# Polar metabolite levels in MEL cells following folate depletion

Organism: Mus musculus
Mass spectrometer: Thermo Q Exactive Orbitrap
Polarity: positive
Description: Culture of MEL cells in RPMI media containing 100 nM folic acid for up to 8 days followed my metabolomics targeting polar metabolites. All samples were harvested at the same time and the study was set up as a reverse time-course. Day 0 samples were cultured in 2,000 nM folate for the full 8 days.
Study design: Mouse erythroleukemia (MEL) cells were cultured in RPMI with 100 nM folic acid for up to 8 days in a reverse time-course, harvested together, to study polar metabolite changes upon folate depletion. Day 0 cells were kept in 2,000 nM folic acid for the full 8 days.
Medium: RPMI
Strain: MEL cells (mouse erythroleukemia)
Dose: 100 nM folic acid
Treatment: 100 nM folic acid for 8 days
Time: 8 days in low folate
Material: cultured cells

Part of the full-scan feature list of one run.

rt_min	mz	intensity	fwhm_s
5.53	281.175	6.5e4	4
5.53	748.613	6.5e4	16
5.53	173.129	6.5e4	10
5.53	517.421	6.2e4	16
5.53	342.170	5.9e4	4
5.53	371.237	5.9e4	16
5.56	194.102	7.2e5	19
5.56	96.081	1.6e5	227
5.56	138.122	1.4e5	20
5.56	576.410	1.3e5	271
5.56	250.051	1.3e5	13
5.56	111.055	1.1e5	17
5.56	241.059	1.0e5	229
5.56	132.142	9.8e4	16
5.56	744.589	8.9e4	32
5.56	261.121	8.3e4	42
5.56	155.107	8.3e4	59
5.56	132.061	7.4e4	19
5.56	789.616	7.4e4	7
5.56	768.588	7.2e4	26
5.56	290.123	7.1e4	12
5.56	188.092	6.7e4	14
5.56	100.076	6.4e4	20
5.56	126.066	6.0e4	22
5.58	172.116	5.1e5	416
5.58	243.170	5.0e5	22
5.58	370.233	2.8e5	18
5.58	132.107	2.7e5	10
5.58	221.092	2.7e5	17
5.58	132.108	1.6e5	13
5.58	252.102	1.5e5	18
5.58	203.103	1.0e5	30
5.58	216.058	9.9e4	23
5.58	371.326	7.8e4	26
5.58	183.083	7.6e4	6
5.58	211.169	7.4e4	30
5.58	150.027	6.9e4	6
5.58	410.186	6.7e4	4
5.58	372.154	6.3e4	10
5.58	189.123	5.8e4	12
5.58	262.144	5.8e4	6
5.61	132.097	3.1e5	9
5.61	785.587	8.7e4	25
5.61	648.461	7.1e4	55
5.61	311.185	6.4e4	10
5.63	281.085	1.1e5	13
5.63	141.123	1.1e5	19
5.63	139.114	9.7e4	7
5.63	228.232	9.4e4	134
5.63	228.142	8.3e4	16
5.63	200.128	7.6e4	54
5.63	288.112	7.2e4	9
5.63	316.212	6.6e4	9
5.63	340.268	6.2e4	4
5.63	238.180	6.1e4	10
5.63	469.436	2.0e5	19
5.65	174.998	1.7e5	140
5.65	330.060	1.3e5	45
5.65	364.136	1.2e5	9
5.65	774.635	7.3e4	17
5.65	308.091	7.2e4	45
5.65	187.126	5.8e4	13
5.68	164.092	7.8e5	17
5.68	146.081	5.0e5	17
5.68	139.073	2.8e5	17
5.68	157.083	2.0e5	16
5.68	260.107	1.5e5	14
5.70	136.022	6.7e4	10
5.70	283.190	6.1e4	7
5.70	284.331	5.8e4	6
5.73	183.149	1.8e5	151
5.73	162.083	6.0e4	6
5.75	128.045	1.2e5	13
5.75	216.098	1.0e5	10
5.75	160.153	9.5e4	58
5.75	158.137	8.2e4	128
5.75	184.133	7.7e4	12
5.75	246.133	7.4e4	17
5.75	98.096	7.3e4	100
5.75	76.076	6.9e4	12
5.75	171.186	5.8e4	19
5.75	305.171	5.8e4	7
5.75	344.163	1.6e5	30
5.77	88.051	1.3e5	13
5.77	170.118	7.5e4	17
5.77	144.927	7.5e4	25
5.77	185.092	6.7e4	16
5.77	429.279	6.0e4	16
5.80	210.196	5.9e5	187
5.80	301.248	1.4e5	20
5.82	162.071	2.3e5	6
5.82	205.126	2.2e5	22
5.82	289.212	5.9e4	4
5.85	234.097	6.9e5	25
5.85	257.153	8.7e4	10
5.85	397.379	8.1e4	17
5.85	339.180	5.8e4	9
5.89	297.165	3.3e5	19
5.89	143.056	1.7e5	14
5.89	186.149	1.3e5	262
